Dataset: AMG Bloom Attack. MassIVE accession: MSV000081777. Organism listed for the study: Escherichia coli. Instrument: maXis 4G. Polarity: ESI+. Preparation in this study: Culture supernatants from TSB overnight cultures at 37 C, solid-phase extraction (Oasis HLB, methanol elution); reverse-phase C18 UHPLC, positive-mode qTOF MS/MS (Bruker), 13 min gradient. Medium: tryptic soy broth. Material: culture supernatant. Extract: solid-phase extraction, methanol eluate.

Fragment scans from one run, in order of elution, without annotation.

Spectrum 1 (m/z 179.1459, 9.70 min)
86.083	10
96.048	8
105.063	14
109.069	17
110.070	5
120.060	6
123.037	7
138.049	11
153.130	7
161.100	8
163.100	8
164.076	6
164.120	7
179.147	100

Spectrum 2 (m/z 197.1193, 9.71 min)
84.024	9
97.075	10
100.068	9
105.065	48
120.074	18
123.050	8
123.074	9
130.079	14
136.088	19
149.099	9
168.166	8
169.127	9
169.147	10
197.120	100

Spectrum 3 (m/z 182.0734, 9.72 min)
86.092	20
121.070	13
123.115	13
136.082	12
138.077	16
142.050	13
147.087	16
152.087	11
153.132	20
155.110	15
164.077	13
165.005	12
165.071	17
182.072	100

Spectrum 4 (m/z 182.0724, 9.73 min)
80.044	10
83.052	8
85.072	8
121.066	9
124.058	14
125.953	10
138.088	9
139.076	14
151.080	8
152.087	14
153.133	36
156.056	11
164.064	47
182.076	100

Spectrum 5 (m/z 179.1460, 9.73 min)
84.073	8
105.065	10
109.071	24
123.063	7
123.087	6
132.055	9
136.041	8
136.094	9
138.101	9
153.129	5
160.048	7
161.100	5
163.114	20
179.146	100

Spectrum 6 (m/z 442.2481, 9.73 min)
86.091	9
116.062	3
128.101	2
130.044	3
133.052	5
147.070	7
173.120	4
185.155	6
213.079	4
213.151	6
230.104	100
231.108	13
244.119	46
245.129	4

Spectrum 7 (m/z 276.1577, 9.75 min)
85.057	14
86.091	13
88.066	13
91.051	32
93.060	11
110.056	12
112.080	14
116.065	14
120.074	19
146.057	11
175.077	22
231.142	13
259.137	13
274.260	100

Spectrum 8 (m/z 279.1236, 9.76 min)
86.102	11
116.064	87
119.046	18
131.063	11
136.070	100
137.073	15
147.108	13
175.142	10
179.087	10
191.086	12
209.113	9
232.141	9
263.102	9
277.136	9

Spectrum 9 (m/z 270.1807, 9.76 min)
98.055	7
125.063	6
135.088	7
141.097	11
150.112	7
182.158	6
183.138	15
211.138	48
216.770	8
227.258	7
253.192	7
264.155	6
268.260	8
270.182	100

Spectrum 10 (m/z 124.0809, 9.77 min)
83.058	3
84.043	3
97.074	2
106.065	1
107.053	2
124.081	100

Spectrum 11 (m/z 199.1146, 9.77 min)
79.044	17
84.079	10
86.093	7
105.040	12
105.064	100
106.069	20
110.067	4
118.000	7
120.071	7
162.050	7
164.083	7
168.114	9
181.058	6
199.113	69

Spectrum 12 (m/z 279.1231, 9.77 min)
114.048	8
116.062	67
118.058	7
119.045	32
128.110	8
136.071	100
147.083	7
150.061	8
156.067	7
159.102	7
174.100	9
187.127	7
258.126	8
279.121	33

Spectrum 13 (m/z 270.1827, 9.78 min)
82.050	10
85.036	6
98.058	7
113.107	8
121.065	7
151.043	7
156.068	7
166.045	7
183.141	27
210.149	10
210.231	6
211.137	50
253.159	8
270.182	100

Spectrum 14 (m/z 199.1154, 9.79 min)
99.059	8
105.064	100
110.068	4
126.106	4
141.101	4
151.081	4
178.127	3
181.095	6
199.114	47

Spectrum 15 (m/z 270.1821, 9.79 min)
86.095	10
98.054	12
110.067	6
113.103	6
133.059	6
147.109	8
158.097	7
171.077	8
183.142	43
211.140	26
212.139	6
226.246	7
253.159	8
270.182	100

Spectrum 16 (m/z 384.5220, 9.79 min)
93.039	17
101.067	23
110.064	100
130.127	16
181.085	15
203.094	17
217.106	18
249.092	36
259.121	34
266.114	38
271.167	15
301.112	18
315.143	44
363.164	25

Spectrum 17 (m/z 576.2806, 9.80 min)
110.066	31
129.098	24
155.086	27
183.142	15
217.109	60
279.124	43
299.198	58
314.159	100
315.158	19
378.186	19
419.705	27
420.199	27
468.738	18
576.279	46

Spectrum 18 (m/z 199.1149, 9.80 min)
79.053	6
83.080	5
95.058	4
105.066	100
106.068	5
135.084	5
138.074	7
142.072	9
146.082	5
153.101	6
157.060	5
171.097	5
180.055	4
199.115	41

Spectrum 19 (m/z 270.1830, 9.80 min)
98.057	11
98.104	11
110.066	20
121.071	8
129.098	15
141.095	11
143.070	8
157.086	9
183.141	20
211.143	14
217.099	8
227.253	8
229.153	12
270.179	100

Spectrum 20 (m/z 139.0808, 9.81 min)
109.069	6
117.974	4
121.071	58
122.068	9
139.082	100

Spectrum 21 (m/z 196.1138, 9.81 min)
83.069	25
84.077	20
105.065	40
116.065	24
120.074	100
124.158	22
129.100	30
130.082	76
135.039	20
141.127	18
147.109	46
149.096	43
151.117	30
153.100	23

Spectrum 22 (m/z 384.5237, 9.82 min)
84.039	33
84.078	28
86.092	25
101.066	38
110.067	100
155.087	76
183.142	37
207.116	20
259.122	24
276.103	20
296.144	28
300.128	21
363.171	60
363.670	28

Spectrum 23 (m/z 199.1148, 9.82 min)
79.050	3
86.082	5
95.057	7
105.065	94
106.069	15
107.921	4
110.064	5
121.070	18
155.073	4
170.019	5
174.126	3
178.106	5
181.094	10
199.114	100

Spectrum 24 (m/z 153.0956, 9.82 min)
80.044	4
110.068	14
122.083	8
123.088	10
124.078	9
135.086	26
136.090	12
138.047	5
153.097	100

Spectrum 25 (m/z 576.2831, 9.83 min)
129.096	22
217.112	23
235.109	21
249.089	15
266.117	18
279.124	34
299.198	29
314.160	100
315.161	17
363.165	20
419.709	26
420.209	19
468.230	36
576.288	52

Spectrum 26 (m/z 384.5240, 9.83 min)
84.042	47
101.066	26
110.066	100
155.088	48
207.115	64
249.095	40
259.122	42
266.112	49
270.808	32
272.140	44
315.139	33
349.165	28
363.161	93
363.673	37

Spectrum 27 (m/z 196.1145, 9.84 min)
97.069	10
103.047	23
105.065	12
120.076	100
121.077	17
121.104	13
129.094	15
137.036	10
140.029	10
149.048	11
149.092	15
153.055	12
166.081	11
169.126	18

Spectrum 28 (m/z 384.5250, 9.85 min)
84.041	44
86.092	27
110.068	100
130.044	22
155.081	22
183.141	23
199.100	30
208.103	36
215.133	22
244.162	22
315.138	39
363.162	83
363.668	31
364.170	29

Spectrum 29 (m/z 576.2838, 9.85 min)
84.077	17
101.068	12
110.066	23
129.094	11
155.087	21
217.111	32
235.112	19
266.112	25
279.122	23
299.195	20
314.162	100
315.163	26
419.703	24
576.285	51

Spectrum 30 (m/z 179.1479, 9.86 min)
105.065	9
108.067	4
109.070	9
121.069	6
122.051	3
123.082	4
136.096	4
139.081	4
148.087	4
160.068	3
162.089	4
163.118	17
164.090	3
179.149	100

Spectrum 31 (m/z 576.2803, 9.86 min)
110.066	33
129.096	31
155.086	28
217.109	41
235.111	41
249.086	24
266.118	19
279.122	25
299.199	34
314.161	100
315.160	32
419.707	46
468.730	24
576.284	80

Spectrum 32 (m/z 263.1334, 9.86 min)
84.075	17
86.093	100
87.087	22
105.065	28
107.045	19
141.055	16
144.081	24
157.131	41
181.049	15
185.122	14
211.110	15
244.156	36
247.799	15
261.131	15

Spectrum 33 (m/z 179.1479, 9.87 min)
105.065	10
107.032	4
109.073	17
120.076	4
136.101	6
138.111	6
149.066	4
151.074	5
153.135	4
155.076	3
160.081	4
163.116	35
179.147	100

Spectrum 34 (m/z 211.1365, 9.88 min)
86.093	17
103.055	7
111.114	5
129.043	6
135.112	7
138.122	9
153.133	5
157.092	8
166.115	6
169.076	7
170.070	8
179.107	6
189.109	9
211.136	100

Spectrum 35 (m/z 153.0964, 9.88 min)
109.067	5
120.067	10
123.075	8
124.085	7
135.086	29
138.079	7
153.097	100

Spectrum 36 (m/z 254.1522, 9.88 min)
86.089	9
95.082	11
110.068	13
125.065	14
130.081	14
137.054	11
147.065	9
167.113	23
168.113	9
169.069	9
194.122	25
195.107	62
213.100	10
254.149	100

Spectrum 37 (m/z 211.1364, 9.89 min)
86.093	18
87.097	8
89.038	10
95.992	12
98.071	12
114.087	15
123.103	11
138.123	10
150.088	8
151.143	9
156.077	9
156.105	15
156.131	10
211.139	100

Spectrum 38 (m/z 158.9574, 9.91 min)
90.972	100
118.952	7
125.978	9
145.067	4

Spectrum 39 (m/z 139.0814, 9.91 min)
80.941	8
108.066	5
121.073	9
122.075	27
137.112	10
139.080	100

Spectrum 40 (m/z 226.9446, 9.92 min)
84.079	20
86.091	19
90.972	92
91.021	10
105.065	100
125.066	17
129.096	16
136.074	11
140.991	10
158.957	20
181.093	14
201.088	12
211.124	44
212.144	11

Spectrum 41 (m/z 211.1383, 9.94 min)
86.055	10
98.058	10
111.110	13
123.083	16
123.113	12
150.063	18
151.144	14
152.067	10
153.106	14
167.059	9
169.069	9
183.114	15
196.092	11
211.139	100

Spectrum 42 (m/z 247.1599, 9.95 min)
107.055	6
124.083	100
125.067	5
125.087	13
129.106	5
148.081	12
161.066	5
173.121	5
176.055	5
191.142	4
201.112	6
204.159	6
219.118	7
247.157	8

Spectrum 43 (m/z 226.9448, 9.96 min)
90.973	100
105.066	13
116.062	7
116.970	6
132.962	10
158.061	7
158.958	9
167.075	5
169.094	5
184.088	5
184.200	7
187.101	7
209.122	11
211.121	8

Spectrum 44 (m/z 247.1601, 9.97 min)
82.049	4
88.071	5
91.046	5
116.068	6
124.083	100
125.087	12
126.151	5
134.066	5
137.069	8
148.079	16
165.116	9
189.063	5
204.164	6
206.132	7

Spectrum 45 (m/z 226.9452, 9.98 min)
90.974	100
105.070	6
108.980	6
114.954	5
125.076	5
126.063	4
133.098	4
143.057	5
155.071	5
158.958	31
182.888	4
184.198	21
192.143	6
209.126	7

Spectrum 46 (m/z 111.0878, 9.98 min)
88.001	8
94.058	4
97.003	10
98.003	11
106.011	5
111.087	100

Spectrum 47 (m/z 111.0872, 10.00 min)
91.929	5
96.053	7
97.004	12
111.088	100

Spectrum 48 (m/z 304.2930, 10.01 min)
90.976	6
91.051	20
92.053	5
110.070	3
130.103	3
158.886	3
189.137	5
212.223	4
212.237	5
231.114	4
243.043	4
294.123	3
302.299	9
304.294	100

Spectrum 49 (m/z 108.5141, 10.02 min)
76.923	8
79.013	8
87.001	6
88.000	34
88.997	6
91.936	5
93.951	5
96.007	7
97.006	100
97.065	11
98.007	27
105.000	6
106.012	84
107.006	7

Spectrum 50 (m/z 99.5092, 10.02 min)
74.934	5
78.997	3
79.998	2
88.001	30
88.999	4
97.006	100
98.004	13

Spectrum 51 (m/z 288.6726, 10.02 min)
86.093	33
95.058	5
110.068	98
111.068	7
116.067	100
117.068	7
129.099	5
136.076	5
178.129	23
181.105	4
223.149	43
224.152	8
251.144	60
252.152	6

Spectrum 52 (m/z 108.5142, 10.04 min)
74.995	4
82.992	6
86.003	15
87.001	100
88.003	33
88.999	8
96.007	87
97.006	57
98.007	29
100.007	7
101.008	5
105.012	33
106.013	44
107.011	22

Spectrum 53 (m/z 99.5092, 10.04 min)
74.936	2
87.000	5
88.001	35
88.021	2
89.000	5
96.004	5
97.007	100
98.004	15

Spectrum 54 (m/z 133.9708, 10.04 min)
74.937	16
75.931	5
92.945	30
98.005	6
101.002	6
102.950	9
107.009	13
111.013	5
115.960	100
116.950	7
116.973	6
123.961	6
126.972	5
133.971	25

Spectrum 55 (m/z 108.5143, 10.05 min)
77.996	7
86.003	9
87.001	100
88.003	3
95.010	5
96.006	78
97.006	7
98.010	5
105.011	12
106.010	3

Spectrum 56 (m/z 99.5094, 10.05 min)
74.934	3
78.999	3
79.994	3
87.002	38
87.081	2
88.001	36
88.018	5
89.001	5
90.944	10
92.941	2
96.006	50
97.007	100
98.004	7

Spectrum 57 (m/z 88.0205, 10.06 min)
74.936	22
77.996	81
81.934	24
82.991	20
86.003	100

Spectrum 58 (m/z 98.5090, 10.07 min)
77.995	4
87.001	91
88.001	8
88.020	2
90.944	4
95.008	6
96.006	100
97.006	20

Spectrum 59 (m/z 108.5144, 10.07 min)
77.995	4
86.004	7
87.001	100
95.007	6
96.006	72
98.008	2
105.012	12

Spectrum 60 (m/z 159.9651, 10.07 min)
113.961	13
117.948	13
118.937	11
128.949	32
131.969	33
136.964	22
141.956	20
145.967	14
146.958	32
147.968	15
148.972	19
150.955	11
154.975	11
159.965	100

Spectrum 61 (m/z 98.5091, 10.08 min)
77.996	11
86.004	2
87.001	95
88.002	3
88.021	3
90.943	3
95.008	5
96.006	100
97.007	14

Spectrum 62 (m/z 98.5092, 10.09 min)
77.996	6
86.003	4
87.002	93
88.001	3
90.944	5
95.009	3
96.006	100
97.006	6

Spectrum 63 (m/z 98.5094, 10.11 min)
77.997	7
86.004	4
87.001	100
90.944	3
96.007	97
97.007	4

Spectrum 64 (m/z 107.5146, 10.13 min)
76.996	6
84.012	6
85.887	5
86.003	100
86.999	8
90.901	7
93.022	6
95.009	66
95.091	2
96.008	28
105.943	4

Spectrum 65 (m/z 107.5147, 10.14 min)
77.001	16
78.994	7
86.002	100
87.000	20
88.930	16
89.934	6
93.014	16
95.008	97
95.130	4
96.009	20
97.950	6
104.013	10
105.011	6
105.039	8

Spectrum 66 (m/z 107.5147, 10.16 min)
76.997	9
86.005	100
87.002	20
88.926	4
90.948	22
93.019	22
95.008	57
96.010	17
104.016	5

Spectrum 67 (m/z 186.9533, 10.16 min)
90.945	18
105.932	17
113.959	14
118.940	23
128.949	21
131.971	14
135.940	12
139.123	12
145.928	14
146.956	29
163.938	61
176.056	16
181.947	100
182.950	13

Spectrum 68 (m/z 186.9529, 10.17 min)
90.944	16
105.932	29
113.961	16
118.939	35
123.944	27
128.947	18
135.943	14
136.950	18
146.958	37
153.953	21
159.967	14
163.938	61
176.059	15
181.949	100

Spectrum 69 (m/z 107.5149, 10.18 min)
80.013	15
85.005	12
86.005	100
87.002	24
88.002	12
88.021	14
95.007	59
96.008	42
98.017	15
103.014	17
104.015	31

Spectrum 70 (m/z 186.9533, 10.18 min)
105.932	21
118.939	17
123.941	29
128.947	22
135.943	18
141.955	12
145.926	12
153.953	13
159.969	11
161.068	14
163.938	50
173.074	14
176.055	12
181.947	100

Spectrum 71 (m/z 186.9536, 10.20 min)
105.934	13
113.963	12
123.942	14
128.950	54
131.972	12
134.960	14
135.942	16
136.950	24
146.957	12
153.956	23
163.937	78
163.960	17
176.056	17
181.949	100

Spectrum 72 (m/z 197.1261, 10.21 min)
98.057	10
117.933	2
124.109	6
126.078	2
126.952	2
141.138	3
153.063	3
153.951	2
154.077	9
168.117	2
169.134	5
174.972	3
182.080	2
197.126	100

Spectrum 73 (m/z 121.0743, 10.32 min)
78.982	9
80.049	8
87.943	9
94.065	9
96.995	11
98.949	6
99.945	4
105.067	11
113.955	6
115.944	7
121.074	100

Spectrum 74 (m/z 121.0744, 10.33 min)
90.941	7
93.052	8
97.007	9
105.068	42
106.958	7
107.028	13
109.019	8
111.055	5
111.967	10
113.965	10
117.000	6
117.957	6
121.075	100

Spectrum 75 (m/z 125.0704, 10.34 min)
84.960	19
102.948	8
105.929	3
115.942	6
115.957	5
125.069	100

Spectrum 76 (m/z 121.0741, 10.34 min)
84.958	9
97.003	10
98.940	7
105.044	9
105.065	28
106.013	9
115.998	9
118.031	9
118.932	6
121.074	100

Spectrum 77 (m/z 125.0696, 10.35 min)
81.010	6
84.959	8
88.937	2
95.060	5
97.074	7
102.972	6
119.038	6
125.070	100

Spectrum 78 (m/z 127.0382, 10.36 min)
84.959	20
85.062	6
99.004	8
102.967	7
108.046	6
109.028	6
111.064	7
117.954	5
120.974	6
127.037	100

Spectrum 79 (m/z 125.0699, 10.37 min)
84.957	14
97.075	7
98.046	2
98.948	3
102.965	2
103.947	2
105.933	2
109.024	2
110.035	3
110.098	3
116.972	4
120.955	2
121.000	2
125.069	100

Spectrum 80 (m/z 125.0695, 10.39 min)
84.958	36
96.078	3
106.937	5
112.039	5
115.948	5
118.035	5
120.982	3
125.070	100

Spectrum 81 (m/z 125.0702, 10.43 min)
84.962	13
90.945	6
93.033	6
96.066	9
107.046	7
107.057	7
109.038	5
115.944	8
116.972	5
119.046	6
125.070	100

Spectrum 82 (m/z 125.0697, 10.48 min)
84.957	17
97.026	3
102.952	5
102.968	6
107.058	6
109.028	7
120.979	5
125.069	100

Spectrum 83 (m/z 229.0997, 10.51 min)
117.935	14
118.944	11
123.942	19
125.070	26
128.949	15
135.944	27
136.955	17
145.931	21
146.960	59
163.940	47
181.097	35
181.948	100
186.958	38
204.966	50

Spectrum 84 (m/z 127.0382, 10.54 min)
81.034	4
84.958	28
93.018	4
105.933	5
107.948	3
108.047	4
109.032	4
111.044	4
115.017	5
118.938	4
121.965	4
127.037	100

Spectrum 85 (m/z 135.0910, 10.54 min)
79.059	4
91.051	13
106.064	4
107.060	7
115.960	12
125.070	5
135.090	100

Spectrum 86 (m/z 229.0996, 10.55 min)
90.947	17
117.938	14
118.940	16
125.066	13
128.950	39
135.941	11
145.937	17
146.962	36
163.940	73
164.941	16
181.096	55
181.952	100
186.956	46
204.967	84

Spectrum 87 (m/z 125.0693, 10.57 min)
84.003	6
84.956	21
95.061	5
97.073	10
107.063	4
109.033	4
120.976	6
125.070	100

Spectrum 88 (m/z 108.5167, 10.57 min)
77.000	8
77.998	10
87.003	79
96.008	100
105.013	21

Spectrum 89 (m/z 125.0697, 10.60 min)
80.050	5
84.926	3
84.959	11
95.060	7
96.067	4
97.072	5
102.966	4
106.942	5
108.042	5
125.069	100

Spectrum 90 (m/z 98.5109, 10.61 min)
78.005	14
87.003	49
96.010	100
97.009	9

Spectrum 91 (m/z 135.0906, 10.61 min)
80.047	6
89.017	6
90.016	8
92.056	8
94.057	7
95.035	7
95.058	4
106.063	6
115.954	5
135.090	100
